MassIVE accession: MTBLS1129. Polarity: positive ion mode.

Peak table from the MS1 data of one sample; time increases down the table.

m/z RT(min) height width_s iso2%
426.708 2.25 1.4e4 2 -
380.209 2.26 7.9e3 2 -
70.012 2.26 5.2e3 86 -
515.783 2.26 3.5e3 1 -
266.457 2.26 3.5e3 2 -
532.285 2.26 8.9e3 2 -
390.214 2.26 7.4e3 2 -
202.013 2.26 4.6e3 110 -
466.216 2.26 4.2e3 2 -
378.732 2.26 4.1e3 2 -
461.245 2.26 3.7e3 2 -
270.191 2.26 3.4e3 2 -
229.155 2.27 1.1e4 3 -
330.824 2.27 9.1e3 2 -
321.139 2.27 8.3e3 2 -
495.731 2.27 7.6e3 2 -
312.171 2.27 6.9e3 2 -
392.702 2.27 6.6e3 2 -
428.259 2.27 6.4e3 2 -
481.202 2.27 5.9e3 2 -
451.266 2.27 5.1e3 2 -
502.249 2.27 5.0e3 2 -
251.629 2.27 5.0e3 2 -
487.749 2.27 3.8e3 2 -
555.793 2.28 5.1e3 2 -
303.499 2.28 4.2e3 2 -
560.767 2.28 4.9e3 3 -
359.657 2.29 9.8e3 3 -
139.018 2.29 9.4e3 115 -
500.922 2.29 6.0e3 2 -
257.979 2.29 5.2e3 4 -
534.607 2.29 4.3e3 2 -
543.954 2.29 3.9e3 1 -
235.106 2.29 3.5e3 3 -
446.262 2.29 1.8e4 3 7
272.936 2.29 6.2e3 11 -
680.358 2.29 5.8e3 5 -
636.297 2.29 5.2e3 2 -
218.974 2.29 4.4e3 14 -
503.618 2.29 3.8e3 2 -
142.976 2.30 2.2e4 25 -
239.149 2.30 1.5e4 2 -
277.110 2.30 6.0e3 2 -
382.206 2.30 5.2e3 2 -
647.292 2.30 4.3e3 2 -
324.674 2.30 3.6e3 2 -
298.096 2.30 1.3e4 5 -
439.224 2.30 5.4e3 2 -
136.062 2.30 5.1e3 5 -
231.907 2.30 4.8e3 5 -
408.733 2.31 1.4e4 2 -
399.231 2.31 5.7e3 2 -
330.200 2.31 5.5e3 3 -
230.138 2.31 5.0e3 3 -
375.187 2.31 4.9e3 2 -
428.227 2.31 9.3e3 2 -
641.837 2.31 9.3e3 2 -
272.933 2.31 6.8e3 7 -
566.258 2.31 6.6e3 2 -
440.874 2.31 5.4e3 1 -
450.465 2.31 3.8e3 2 -
450.717 2.31 3.5e3 2 -
546.785 2.31 3.5e3 2 -
351.206 2.32 8.9e3 3 -
236.999 2.32 4.3e3 19 -
443.758 2.32 4.1e3 2 -
351.200 2.32 8.7e3 2 -
491.712 2.32 8.1e3 2 -
472.738 2.32 7.3e3 2 -
423.254 2.32 4.0e3 2 -
322.140 2.32 3.8e3 2 -
229.155 2.33 2.1e4 2 -
348.176 2.33 9.4e3 2 -
463.228 2.33 4.6e3 2 -
116.069 2.33 3.4e3 4 -
243.184 2.33 2.3e4 2 -
435.236 2.33 8.4e3 3 -
460.920 2.33 5.7e3 2 -
373.001 2.33 5.0e3 2 -
434.570 2.33 4.3e3 3 -
362.993 2.33 4.1e3 2 -
431.226 2.33 3.9e3 2 -
188.318 2.34 2.4e4 2 -
117.056 2.34 2.3e4 2 -
132.080 2.34 2.2e4 2 -
115.054 2.34 1.9e4 2 -
289.049 2.34 1.7e4 2 -
227.078 2.34 1.5e4 2 -
142.065 2.34 1.3e4 2 -
130.064 2.34 1.2e4 2 -
306.039 2.34 7.6e3 2 -
243.044 2.34 6.6e3 2 -
160.076 2.34 6.0e3 2 -
235.668 2.34 4.2e3 2 -
430.725 2.34 4.2e3 3 -
498.261 2.34 4.0e3 3 -
302.080 2.34 3.8e3 2 -
664.968 2.34 3.7e3 2 -
91.054 2.34 3.6e3 2 -
341.012 2.34 3.5e3 2 -
